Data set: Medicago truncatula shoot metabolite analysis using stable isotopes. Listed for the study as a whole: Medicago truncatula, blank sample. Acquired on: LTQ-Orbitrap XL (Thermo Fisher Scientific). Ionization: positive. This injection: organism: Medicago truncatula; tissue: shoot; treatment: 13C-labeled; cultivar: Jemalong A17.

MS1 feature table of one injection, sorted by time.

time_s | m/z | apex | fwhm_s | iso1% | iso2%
1301 | 416.252 | 1.2e5 | 8 | - | -
1303 | 401.240 | 3.8e5 | 10 | - | -
1303 | 402.244 | 3.7e5 | 10 | - | -
1303 | 400.237 | 3.2e5 | 10 | - | -
1303 | 399.234 | 2.2e5 | 10 | - | -
1303 | 403.247 | 1.9e5 | 10 | - | -
1303 | 413.221 | 1.6e5 | 10 | - | -
1305 | 824.425 | 1.5e5 | 7 | - | -
1305 | 825.429 | 1.5e5 | 7 | - | -
1307 | 540.344 | 7.0e5 | 9 | 48 | 15
1307 | 995.554 | 6.8e5 | 9 | - | -
1307 | 500.272 | 6.7e5 | 9 | - | -
1307 | 994.551 | 6.7e5 | 9 | - | -
1307 | 536.330 | 6.5e5 | 9 | - | -
1307 | 495.286 | 6.1e5 | 9 | - | -
1307 | 993.547 | 5.6e5 | 9 | - | -
1307 | 491.272 | 5.3e5 | 9 | - | -
1307 | 992.544 | 5.3e5 | 9 | - | -
1307 | 215.174 | 5.2e5 | 9 | - | -
1307 | 1006.530 | 5.1e5 | 7 | 79 | 84
1307 | 214.171 | 4.7e5 | 9 | - | -
1307 | 991.541 | 4.5e5 | 9 | - | -
1307 | 266.117 | 4.4e5 | 11 | - | -
1307 | 212.164 | 4.3e5 | 9 | - | -
1307 | 1005.526 | 4.3e5 | 9 | - | -
1307 | 213.168 | 4.3e5 | 9 | - | -
1307 | 498.265 | 4.1e5 | 9 | - | -
1307 | 475.268 | 4.1e5 | 9 | - | -
1307 | 535.327 | 4.0e5 | 9 | - | -
1307 | 476.272 | 3.9e5 | 9 | - | -
1307 | 266.618 | 3.8e5 | 11 | - | -
1307 | 490.269 | 3.8e5 | 9 | - | -
1307 | 990.537 | 3.7e5 | 9 | - | -
1307 | 265.615 | 3.6e5 | 11 | - | -
1307 | 209.154 | 3.4e5 | 9 | - | -
1307 | 391.211 | 3.4e5 | 9 | - | -
1307 | 1004.523 | 3.4e5 | 9 | - | -
1307 | 211.161 | 3.4e5 | 9 | - | -
1307 | 474.265 | 3.4e5 | 9 | - | -
1307 | 496.289 | 3.2e5 | 7 | 19 | -
1307 | 392.214 | 3.2e5 | 9 | - | -
1307 | 210.157 | 3.2e5 | 9 | - | -
1307 | 267.120 | 3.1e5 | 11 | 54 | -
1307 | 1003.520 | 3.1e5 | 9 | - | -
1307 | 477.275 | 2.9e5 | 9 | 45 | -
1307 | 1002.516 | 2.8e5 | 7 | - | -
1307 | 265.113 | 2.8e5 | 14 | - | -
1307 | 534.323 | 2.7e5 | 9 | - | -
1307 | 989.534 | 2.7e5 | 7 | - | -
1307 | 988.531 | 2.7e5 | 9 | - | -
1307 | 473.262 | 2.5e5 | 9 | - | -
1307 | 497.262 | 2.5e5 | 9 | - | -
1307 | 390.207 | 2.4e5 | 11 | - | -
1307 | 489.266 | 2.3e5 | 9 | - | -
1307 | 1001.514 | 2.2e5 | 9 | - | -
1307 | 533.320 | 2.1e5 | 9 | - | -
1307 | 999.506 | 1.9e5 | 9 | 96 | -
1307 | 264.612 | 1.9e5 | 11 | - | -
1307 | 987.527 | 1.8e5 | 7 | - | -
1307 | 419.242 | 1.8e5 | 7 | - | -
1307 | 393.218 | 1.8e5 | 11 | 22 | -
1307 | 488.262 | 1.7e5 | 9 | - | -
1307 | 472.258 | 1.6e5 | 9 | - | -
1307 | 998.503 | 1.6e5 | 7 | - | -
1307 | 420.246 | 1.6e5 | 7 | - | -
1307 | 532.317 | 1.5e5 | 9 | - | -
1307 | 997.500 | 1.4e5 | 9 | - | -
1307 | 513.757 | 1.4e5 | 9 | 31 | -
1307 | 418.239 | 1.4e5 | 7 | - | -
1307 | 996.496 | 1.4e5 | 7 | - | -
1307 | 389.204 | 1.3e5 | 11 | - | -
1307 | 487.259 | 1.2e5 | 9 | - | -
1308 | 499.269 | 5.3e5 | 11 | - | -
1308 | 506.231 | 2.5e5 | 9 | - | -
1308 | 512.754 | 2.4e5 | 9 | - | -
1308 | 507.235 | 1.8e5 | 11 | 35 | -
1308 | 496.259 | 1.8e5 | 9 | - | -
1308 | 505.228 | 1.6e5 | 9 | - | -
1308 | 530.310 | 1.5e5 | 9 | - | -
1308 | 531.313 | 1.4e5 | 9 | - | -
1310 | 332.082 | 1.6e5 | 10 | - | -
1310 | 333.085 | 1.3e5 | 8 | - | -
1310 | 331.079 | 1.3e5 | 8 | - | -
1312 | 234.116 | 2.8e5 | 10 | - | -
1312 | 233.113 | 2.0e5 | 10 | - | -
1315 | 364.201 | 2.0e5 | 13 | - | -
1315 | 357.178 | 1.9e5 | 19 | - | -
1315 | 361.191 | 1.7e5 | 19 | - | -
1315 | 363.198 | 1.7e5 | 13 | - | -
1315 | 365.204 | 1.4e5 | 13 | - | -
1315 | 362.194 | 1.3e5 | 13 | - | -
1317 | 356.174 | 1.8e5 | 18 | - | -
1317 | 390.283 | 1.5e5 | 9 | - | -
1317 | 355.171 | 1.4e5 | 17 | - | -
1319 | 409.230 | 5.3e5 | 11 | 43 | -
1319 | 576.266 | 4.3e5 | 9 | 27 | 5
1319 | 401.203 | 3.6e5 | 11 | - | -
1319 | 397.186 | 2.7e5 | 9 | - | -
1319 | 256.084 | 2.7e5 | 11 | - | -
1319 | 257.088 | 2.4e5 | 11 | - | -
1319 | 255.081 | 2.4e5 | 11 | - | -
1319 | 186.957 | 2.3e5 | 13 | - | -
1319 | 429.205 | 2.3e5 | 11 | - | -
1319 | 428.202 | 2.3e5 | 11 | - | -
1319 | 396.186 | 2.1e5 | 11 | - | -
1319 | 559.240 | 2.1e5 | 9 | - | -
1319 | 430.209 | 2.1e5 | 11 | - | -
1319 | 427.198 | 1.8e5 | 11 | - | -
1319 | 254.078 | 1.6e5 | 11 | - | -
1319 | 426.195 | 1.5e5 | 11 | - | -
1319 | 581.222 | 1.4e5 | 9 | - | -
1319 | 390.216 | 1.4e5 | 9 | - | -
1319 | 431.212 | 1.4e5 | 9 | - | -
1319 | 387.206 | 1.4e5 | 11 | - | -
1319 | 319.610 | 1.4e5 | 9 | - | -
1319 | 258.091 | 1.3e5 | 11 | - | -
1319 | 158.962 | 1.2e5 | 17 | - | -
1321 | 404.213 | 6.3e5 | 11 | - | -
1321 | 403.210 | 4.3e5 | 11 | - | -
1321 | 402.207 | 4.1e5 | 11 | - | -
1321 | 400.200 | 3.4e5 | 11 | - | -
1321 | 399.196 | 2.5e5 | 11 | - | -
1321 | 423.247 | 2.1e5 | 9 | - | -
1321 | 424.250 | 2.1e5 | 11 | - | -
1321 | 425.253 | 1.8e5 | 11 | - | -
1321 | 422.243 | 1.7e5 | 9 | - | -
1321 | 398.193 | 1.6e5 | 11 | - | -
1321 | 388.209 | 1.6e5 | 9 | - | -
1321 | 395.183 | 1.5e5 | 9 | - | -
1321 | 389.213 | 1.4e5 | 11 | - | -
1321 | 421.240 | 1.3e5 | 9 | - | -
1326 | 359.184 | 2.4e5 | 19 | - | -
1326 | 360.188 | 2.4e5 | 19 | - | -
1326 | 358.181 | 2.3e5 | 19 | - | -
1328 | 274.069 | 2.9e5 | 10 | 27 | 19
1328 | 492.267 | 2.9e5 | 12 | - | -
1328 | 491.263 | 2.9e5 | 12 | - | -
1328 | 490.260 | 2.5e5 | 12 | - | -
1328 | 489.256 | 2.0e5 | 12 | - | -
1328 | 212.119 | 2.0e5 | 10 | - | -
1328 | 493.270 | 1.9e5 | 12 | 45 | -
1328 | 488.253 | 1.3e5 | 12 | - | -
1330 | 369.160 | 5.4e5 | 8 | - | -
1330 | 365.146 | 4.8e5 | 8 | - | -
1330 | 364.143 | 2.7e5 | 8 | - | -
1330 | 646.361 | 2.3e5 | 8 | - | -
1330 | 647.364 | 2.2e5 | 8 | - | -
1330 | 372.108 | 2.1e5 | 10 | - | -
1330 | 373.112 | 1.9e5 | 8 | - | -
1330 | 645.358 | 1.9e5 | 8 | - | -
1330 | 648.368 | 1.8e5 | 8 | 63 | -
1330 | 215.054 | 1.8e5 | 10 | - | -
1330 | 371.105 | 1.8e5 | 8 | - | -
1330 | 644.354 | 1.6e5 | 8 | - | -
1330 | 215.555 | 1.5e5 | 10 | - | -
1330 | 363.140 | 1.5e5 | 8 | - | -
1330 | 214.552 | 1.4e5 | 8 | - | -
1332 | 681.278 | 2.0e5 | 14 | 69 | 38
1332 | 290.197 | 1.6e5 | 20 | 13 | -
1334 | 526.220 | 3.3e5 | 10 | - | -
1334 | 527.223 | 2.3e5 | 10 | - | -
1334 | 549.297 | 1.4e5 | 12 | - | -
1334 | 548.293 | 1.4e5 | 10 | - | -
1334 | 528.226 | 1.3e5 | 10 | - | -
1334 | 529.230 | 1.3e5 | 10 | - | -
1334 | 550.300 | 1.3e5 | 10 | - | -
1336 | 262.121 | 6.4e5 | 10 | - | -
1336 | 254.094 | 5.8e5 | 12 | - | -
1336 | 261.117 | 5.6e5 | 10 | - | -
1336 | 263.124 | 5.6e5 | 10 | - | -
1336 | 260.114 | 3.6e5 | 10 | - | -
1336 | 264.127 | 2.4e5 | 10 | - | -
1336 | 259.111 | 2.2e5 | 10 | - | -
1336 | 515.223 | 1.9e5 | 10 | - | -
1336 | 536.293 | 1.3e5 | 10 | - | -
1336 | 534.287 | 1.2e5 | 10 | - | -
1338 | 514.220 | 3.0e5 | 10 | - | -
1338 | 434.262 | 3.0e5 | 10 | - | -
1338 | 433.258 | 3.0e5 | 8 | - | -
1338 | 435.265 | 2.5e5 | 8 | - | -
1338 | 232.155 | 2.4e5 | 10 | - | -
1338 | 432.255 | 2.4e5 | 10 | - | -
1338 | 231.151 | 2.2e5 | 10 | - | -
1338 | 399.225 | 2.1e5 | 10 | - | -
1338 | 398.221 | 2.0e5 | 10 | - | -
1338 | 233.158 | 1.9e5 | 8 | - | -
1338 | 400.228 | 1.8e5 | 10 | - | -
1338 | 230.148 | 1.7e5 | 8 | - | -
1338 | 397.218 | 1.5e5 | 10 | - | -
1338 | 431.252 | 1.4e5 | 8 | - | -
1338 | 436.268 | 1.3e5 | 10 | - | -
1340 | 375.261 | 6.5e5 | 8 | - | -
1340 | 374.258 | 2.9e5 | 8 | - | -
1340 | 353.188 | 2.5e5 | 8 | - | -
1340 | 163.133 | 2.4e5 | 12 | - | -
1340 | 348.233 | 2.2e5 | 10 | - | -
1340 | 352.185 | 2.0e5 | 8 | - | -
1340 | 347.230 | 1.6e5 | 8 | - | -
1342 | 378.244 | 4.1e5 | 10 | - | -
1342 | 377.241 | 3.6e5 | 10 | - | -
1342 | 379.248 | 3.3e5 | 10 | - | -
1342 | 346.211 | 2.6e5 | 8 | - | -
1342 | 345.208 | 2.4e5 | 8 | - | -
1342 | 347.215 | 2.3e5 | 8 | - | -
1342 | 376.238 | 2.2e5 | 8 | - | -
1342 | 380.251 | 1.8e5 | 10 | - | -
1342 | 344.205 | 1.5e5 | 8 | - | -
1342 | 383.200 | 1.5e5 | 10 | - | -
1342 | 375.234 | 1.2e5 | 10 | - | -
1342 | 651.268 | 1.2e5 | 8 | 64 | 40
1344 | 322.148 | 4.7e5 | 9 | - | -
1344 | 333.185 | 3.9e5 | 9 | - | -
1344 | 334.189 | 3.8e5 | 9 | - | -
1344 | 335.192 | 3.6e5 | 10 | - | -
1344 | 332.182 | 3.2e5 | 9 | - | -
1344 | 336.195 | 2.8e5 | 9 | - | -
1344 | 182.082 | 2.6e5 | 9 | - | -
1344 | 331.179 | 2.6e5 | 9 | - | -
1344 | 323.152 | 2.5e5 | 9 | - | -
1344 | 324.155 | 2.2e5 | 9 | - | -
1344 | 330.175 | 2.2e5 | 9 | - | -
1344 | 325.159 | 2.2e5 | 9 | - | -
1344 | 329.172 | 1.8e5 | 9 | - | -
1344 | 328.169 | 1.7e5 | 9 | - | -
1344 | 343.127 | 1.7e5 | 9 | 38 | 27
1344 | 326.162 | 1.7e5 | 9 | - | -
1344 | 327.165 | 1.6e5 | 9 | - | -
1344 | 366.203 | 1.2e5 | 9 | 36 | -
1344 | 303.134 | 1.2e5 | 9 | - | -
1346 | 298.103 | 3.7e5 | 9 | 10 | -
1346 | 297.100 | 3.1e5 | 9 | - | -
1346 | 296.096 | 3.1e5 | 9 | - | -
1346 | 295.093 | 2.8e5 | 11 | - | -
1346 | 306.130 | 1.4e5 | 9 | - | -
1348 | 439.125 | 5.3e5 | 9 | - | -
1348 | 438.122 | 4.8e5 | 9 | - | -
1348 | 440.128 | 4.7e5 | 9 | - | -
1348 | 441.132 | 3.7e5 | 9 | - | -
1348 | 437.118 | 3.6e5 | 11 | - | -
1348 | 167.013 | 3.1e5 | 152 | - | -
1348 | 442.135 | 2.2e5 | 9 | - | -
1348 | 448.155 | 2.1e5 | 9 | - | -
1348 | 449.158 | 2.0e5 | 9 | - | -
1348 | 447.152 | 2.0e5 | 9 | - | -
1348 | 436.115 | 1.8e5 | 11 | - | -
1348 | 446.148 | 1.5e5 | 9 | - | -
1348 | 443.138 | 1.3e5 | 9 | - | -
1348 | 450.162 | 1.3e5 | 9 | - | -
1350 | 318.192 | 2.1e5 | 18 | 15 | -
1350 | 418.172 | 1.9e5 | 16 | 23 | -
1350 | 437.244 | 1.7e5 | 11 | - | -
1350 | 436.240 | 1.5e5 | 11 | - | -
1350 | 560.162 | 1.2e5 | 11 | - | -
1352 | 343.207 | 1.9e5 | 9 | - | -
1352 | 342.204 | 1.6e5 | 11 | - | -
1352 | 341.200 | 1.5e5 | 9 | - | -
1352 | 344.210 | 1.4e5 | 9 | 35 | -
1357 | 638.356 | 2.6e5 | 9 | - | -
1357 | 637.353 | 2.3e5 | 9 | - | -
1357 | 639.359 | 2.2e5 | 9 | 58 | -
1357 | 510.305 | 2.1e5 | 11 | - | -
1357 | 511.309 | 1.8e5 | 9 | - | -
1357 | 636.349 | 1.7e5 | 9 | - | -
1357 | 509.302 | 1.7e5 | 9 | - | -
1357 | 508.298 | 1.6e5 | 9 | - | -
1357 | 512.312 | 1.3e5 | 9 | 49 | -
1357 | 635.346 | 1.2e5 | 9 | - | -
1362 | 520.307 | 6.8e5 | 9 | - | -
1362 | 519.303 | 4.7e5 | 9 | - | -
1362 | 518.300 | 3.2e5 | 9 | - | -
1362 | 517.297 | 2.3e5 | 9 | - | -
1362 | 516.293 | 2.1e5 | 9 | - | -
1362 | 545.299 | 2.0e5 | 9 | - | -
1362 | 546.302 | 1.9e5 | 9 | 52 | -
1362 | 514.286 | 1.9e5 | 9 | - | -
1362 | 515.290 | 1.8e5 | 9 | - | -
1362 | 544.295 | 1.7e5 | 9 | - | -
1362 | 513.283 | 1.6e5 | 9 | - | -
1362 | 503.250 | 1.6e5 | 9 | - | -
1362 | 543.292 | 1.4e5 | 9 | - | -
1362 | 511.276 | 1.3e5 | 9 | - | -
1362 | 281.135 | 1.2e5 | 9 | - | -
1364 | 436.240 | 1.8e5 | 11 | - | -
1364 | 435.237 | 1.5e5 | 11 | - | -
1364 | 437.244 | 1.5e5 | 11 | - | -
1366 | 439.125 | 4.4e5 | 11 | - | -
1366 | 440.128 | 3.9e5 | 9 | - | -
1366 | 438.121 | 3.8e5 | 11 | - | -
1366 | 437.118 | 3.0e5 | 11 | - | -
1366 | 441.132 | 2.9e5 | 11 | - | -
1366 | 147.138 | 1.9e5 | 18 | - | -
1366 | 436.115 | 1.8e5 | 11 | - | -
1366 | 497.263 | 1.6e5 | 9 | - | -
1366 | 442.135 | 1.6e5 | 11 | - | -
1366 | 496.260 | 1.5e5 | 9 | - | -
1366 | 449.158 | 1.4e5 | 9 | - | -
1366 | 447.152 | 1.4e5 | 11 | - | -
1366 | 448.155 | 1.4e5 | 11 | - | -
1366 | 330.193 | 1.4e5 | 9 | - | -
1366 | 329.189 | 1.3e5 | 9 | - | -
1368 | 129.128 | 1.2e5 | 15 | - | -
1370 | 417.235 | 5.6e5 | 13 | - | -
1370 | 424.197 | 5.1e5 | 13 | - | -
1370 | 384.205 | 4.9e5 | 13 | - | -
1370 | 423.194 | 4.6e5 | 13 | - | -
1370 | 425.201 | 4.3e5 | 13 | - | -
1370 | 383.201 | 4.1e5 | 11 | - | -
1370 | 385.208 | 4.0e5 | 11 | - | -
1370 | 416.232 | 3.6e5 | 11 | - | -
1370 | 422.191 | 3.2e5 | 13 | - | -
1370 | 642.335 | 2.7e5 | 11 | - | -
1370 | 397.199 | 2.5e5 | 11 | - | -
1370 | 643.338 | 2.4e5 | 11 | 63 | -
1370 | 426.204 | 2.3e5 | 13 | - | -
1370 | 386.211 | 2.2e5 | 11 | - | -
1370 | 220.083 | 2.0e5 | 13 | - | -
1370 | 220.585 | 2.0e5 | 13 | - | -
1370 | 447.273 | 2.0e5 | 11 | - | -
1370 | 415.228 | 2.0e5 | 13 | - | -
1370 | 421.187 | 1.9e5 | 11 | - | -
1370 | 221.086 | 1.7e5 | 11 | - | -
1370 | 641.332 | 1.7e5 | 11 | - | -
1370 | 481.306 | 1.4e5 | 11 | - | -
1370 | 482.310 | 1.4e5 | 11 | - | -
1373 | 398.202 | 4.9e5 | 13 | - | -
1373 | 421.249 | 4.3e5 | 11 | 8 | -
1373 | 714.334 | 3.7e5 | 11 | 43 | -
1373 | 382.198 | 3.0e5 | 13 | - | -
1373 | 697.308 | 2.0e5 | 11 | 41 | -
1373 | 381.195 | 1.9e5 | 11 | - | -
1373 | 446.270 | 1.7e5 | 13 | - | -
1373 | 448.277 | 1.5e5 | 11 | - | -
1375 | 321.145 | 5.9e5 | 9 | - | -
1375 | 322.148 | 2.8e5 | 9 | - | -
1375 | 335.192 | 2.6e5 | 9 | - | -
1375 | 381.169 | 2.3e5 | 9 | - | -
1375 | 333.185 | 2.2e5 | 9 | - | -
1375 | 334.189 | 2.2e5 | 11 | - | -
1375 | 391.211 | 2.2e5 | 11 | - | -
1375 | 522.292 | 2.1e5 | 9 | - | -
1375 | 392.214 | 2.1e5 | 11 | - | -
1375 | 332.182 | 2.0e5 | 9 | - | -
1375 | 382.172 | 1.9e5 | 11 | - | -
1375 | 375.187 | 1.8e5 | 11 | - | -
1375 | 336.195 | 1.7e5 | 11 | 38 | -
1375 | 380.165 | 1.7e5 | 11 | - | -
1375 | 393.217 | 1.5e5 | 11 | - | -
1375 | 331.179 | 1.5e5 | 9 | - | -
1375 | 323.152 | 1.5e5 | 9 | - | -
1375 | 324.155 | 1.4e5 | 9 | - | -
1375 | 374.184 | 1.4e5 | 11 | - | -
1375 | 330.175 | 1.4e5 | 9 | - | -
1375 | 376.191 | 1.4e5 | 11 | - | -
1375 | 379.162 | 1.3e5 | 11 | - | -
1375 | 383.175 | 1.3e5 | 11 | - | -
1375 | 325.158 | 1.2e5 | 9 | - | -
1375 | 327.165 | 1.2e5 | 9 | - | -
1377 | 647.206 | 2.8e5 | 11 | 66 | 34
1377 | 634.162 | 1.3e5 | 9 | - | -
1377 | 388.192 | 1.3e5 | 9 | - | -
1379 | 623.125 | 3.6e5 | 11 | 55 | -
1379 | 646.203 | 2.7e5 | 11 | - | -
1379 | 645.199 | 2.5e5 | 9 | - | -
1379 | 629.145 | 2.3e5 | 11 | - | -
1379 | 625.132 | 2.1e5 | 11 | - | -
1379 | 627.139 | 2.0e5 | 9 | - | -
1379 | 626.136 | 1.9e5 | 9 | - | -
1379 | 628.142 | 1.8e5 | 11 | - | -
1379 | 630.149 | 1.8e5 | 9 | - | -
1379 | 644.196 | 1.8e5 | 11 | - | -
1379 | 631.152 | 1.7e5 | 9 | - | -
1379 | 632.156 | 1.4e5 | 9 | - | -
1379 | 633.159 | 1.3e5 | 11 | - | -
1379 | 643.193 | 1.2e5 | 9 | - | -
1389 | 525.332 | 6.2e5 | 9 | - | -
1389 | 526.336 | 6.2e5 | 9 | - | -
1389 | 524.329 | 5.4e5 | 9 | - | -
1389 | 527.339 | 4.6e5 | 9 | 46 | -
1389 | 523.326 | 4.2e5 | 7 | - | -
1389 | 373.200 | 2.4e5 | 12 | - | -
1389 | 522.322 | 2.4e5 | 7 | - | -
1389 | 372.197 | 2.1e5 | 12 | - | -
1389 | 374.203 | 2.0e5 | 12 | - | -
1389 | 362.203 | 1.9e5 | 9 | - | -
1389 | 361.200 | 1.7e5 | 9 | - | -
1389 | 521.319 | 1.6e5 | 7 | - | -
1389 | 505.265 | 1.6e5 | 9 | 40 | -
1389 | 371.193 | 1.4e5 | 9 | - | -
1389 | 360.197 | 1.2e5 | 9 | - | -
1391 | 127.112 | 1.5e5 | 14 | - | -
1393 | 400.200 | 6.3e5 | 9 | - | -
1393 | 401.203 | 6.2e5 | 9 | - | -
1393 | 145.123 | 5.9e5 | 9 | - | -
1393 | 399.196 | 4.3e5 | 9 | - | -
1393 | 402.206 | 4.1e5 | 9 | - | -
1393 | 417.226 | 3.8e5 | 12 | - | -
1393 | 418.230 | 3.8e5 | 12 | - | -
1393 | 416.223 | 2.9e5 | 12 | - | -
1393 | 419.233 | 2.6e5 | 12 | - | -
1393 | 398.193 | 2.4e5 | 9 | - | -
